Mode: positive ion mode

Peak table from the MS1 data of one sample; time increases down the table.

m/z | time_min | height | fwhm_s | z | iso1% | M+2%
223.067 | 3.10 | 2.3e1 | 3 | - | - | -
425.041 | 3.12 | 6.5e1 | 3 | - | - | -
386.013 | 3.12 | 3.5e1 | 4 | - | - | -
154.022 | 3.12 | 3.4e1 | 4 | - | - | -
116.956 | 3.12 | 3.3e1 | 6 | - | - | -
267.898 | 3.12 | 2.3e1 | 2 | - | - | -
388.997 | 3.13 | 7.4e1 | 2 | - | - | -
384.019 | 3.13 | 6.2e1 | 2 | - | - | -
339.989 | 3.13 | 5.5e1 | 3 | - | - | -
154.025 | 3.13 | 4.4e1 | 4 | - | - | -
133.976 | 3.13 | 4.3e1 | 5 | - | - | -
381.833 | 3.13 | 3.0e1 | 7 | - | - | -
126.965 | 3.13 | 2.5e1 | 13 | - | - | -
155.031 | 3.13 | 2.3e1 | 4 | - | - | -
209.088 | 3.14 | 6.6e1 | 4 | - | - | -
146.064 | 3.14 | 3.8e1 | 12 | - | - | -
192.063 | 3.15 | 7.0e1 | 3 | - | - | -
427.050 | 3.15 | 3.4e1 | 6 | - | - | -
191.031 | 3.15 | 6.7e1 | 4 | - | - | -
173.025 | 3.15 | 2.3e1 | 2 | - | - | -
305.988 | 3.15 | 2.3e1 | 4 | - | - | -
139.989 | 3.16 | 8.6e1 | 10 | - | - | -
159.964 | 3.16 | 2.7e1 | 3 | - | - | -
154.966 | 3.17 | 8.6e1 | 81 | - | - | -
116.960 | 3.17 | 3.6e1 | 7 | - | - | -
112.017 | 3.18 | 2.7e1 | 14 | - | - | -
581.133 | 3.20 | 5.2e1 | 3 | - | - | -
451.012 | 3.20 | 3.7e1 | 2 | - | - | -
127.039 | 3.20 | 3.3e1 | 4 | - | - | -
399.052 | 3.21 | 7.3e1 | 4 | - | - | -
360.162 | 3.21 | 6.2e1 | 2 | - | - | -
237.003 | 3.21 | 6.1e1 | 3 | - | - | -
281.040 | 3.21 | 5.0e1 | 5 | - | - | -
177.053 | 3.21 | 4.1e1 | 19 | - | - | -
282.028 | 3.21 | 3.9e1 | 3 | - | - | -
145.048 | 3.21 | 3.8e1 | 3 | - | - | -
453.005 | 3.21 | 3.7e1 | 3 | - | - | -
380.833 | 3.21 | 3.2e1 | 4 | - | - | -
462.050 | 3.21 | 3.1e1 | 2 | - | - | -
149.932 | 3.22 | 5.3e1 | 14 | - | - | -
114.957 | 3.22 | 4.2e1 | 6 | - | - | -
100.960 | 3.23 | 2.6e1 | 4 | - | - | -
142.987 | 3.24 | 5.4e1 | 12 | - | - | -
133.974 | 3.24 | 4.8e1 | 52 | - | - | -
137.964 | 3.25 | 5.9e1 | 14 | - | - | -
377.845 | 3.26 | 2.5e1 | 4 | - | - | -
139.986 | 3.27 | 8.1e1 | 7 | - | - | -
147.935 | 3.27 | 6.6e1 | 24 | - | - | -
116.966 | 3.27 | 2.9e1 | 5 | - | - | -
382.840 | 3.28 | 4.3e1 | 9 | - | - | -
185.985 | 3.29 | 2.9e1 | 6 | - | - | -
190.046 | 3.31 | 5.8e1 | 3 | - | - | -
471.076 | 3.31 | 3.8e1 | 3 | - | - | -
376.985 | 3.32 | 6.7e1 | 3 | - | - | -
377.987 | 3.32 | 6.0e1 | 3 | - | - | -
547.029 | 3.32 | 5.4e1 | 4 | - | - | -
798.116 | 3.32 | 4.7e1 | 3 | - | - | -
532.070 | 3.32 | 3.9e1 | 2 | - | - | -
472.071 | 3.32 | 9.6e1 | 4 | - | - | -
712.088 | 3.32 | 8.4e1 | 3 | - | - | -
379.986 | 3.32 | 7.2e1 | 3 | - | - | -
589.036 | 3.32 | 5.7e1 | 4 | - | - | -
1047.124 | 3.32 | 5.6e1 | 2 | - | - | -
468.061 | 3.32 | 5.3e1 | 5 | - | - | -
401.100 | 3.32 | 4.8e1 | 4 | - | - | -
138.128 | 3.32 | 4.5e1 | 3 | - | - | -
756.086 | 3.32 | 3.7e1 | 2 | - | - | -
312.021 | 3.32 | 3.2e1 | 2 | - | - | -
235.536 | 3.32 | 3.1e1 | 5 | - | - | -
449.054 | 3.32 | 2.9e1 | 4 | - | - | -
463.067 | 3.32 | 2.9e1 | 4 | - | - | -
145.047 | 3.32 | 2.7e1 | 3 | - | - | -
473.066 | 3.32 | 2.4e1 | 4 | - | - | -
895.945 | 3.32 | 2.3e1 | 3 | - | - | -
281.047 | 3.32 | 2.3e1 | 2 | - | - | -
498.160 | 3.33 | 6.6e1 | 2 | - | - | -
185.119 | 3.33 | 5.0e1 | 3 | - | - | -
873.087 | 3.33 | 4.4e1 | 2 | - | - | -
817.167 | 3.33 | 2.9e1 | 2 | - | - | -
259.120 | 3.34 | 9.4e1 | 3 | - | - | -
546.010 | 3.34 | 7.5e1 | 5 | - | - | -
425.026 | 3.34 | 6.0e1 | 3 | - | - | -
352.084 | 3.34 | 5.9e1 | 5 | - | - | -
239.046 | 3.34 | 5.4e1 | 5 | - | - | -
350.087 | 3.34 | 5.1e1 | 3 | - | - | -
367.090 | 3.34 | 4.6e1 | 4 | - | - | -
189.047 | 3.34 | 4.5e1 | 5 | - | - | -
351.097 | 3.34 | 4.5e1 | 4 | - | - | -
236.945 | 3.34 | 3.7e1 | 5 | - | - | -
223.055 | 3.34 | 3.4e1 | 5 | - | - | -
669.036 | 3.34 | 3.2e1 | 3 | - | - | -
427.024 | 3.34 | 3.0e1 | 4 | - | - | -
102.091 | 3.34 | 2.7e1 | 8 | - | - | -
820.925 | 3.34 | 2.2e1 | 4 | - | - | -
304.003 | 3.35 | 6.5e1 | 3 | - | - | -
510.980 | 3.35 | 4.2e1 | 7 | - | - | -
297.083 | 3.35 | 4.2e1 | 5 | - | - | -
509.990 | 3.35 | 3.5e1 | 5 | - | - | -
146.060 | 3.35 | 3.2e1 | 5 | - | - | -
145.050 | 3.35 | 3.2e1 | 3 | - | - | -
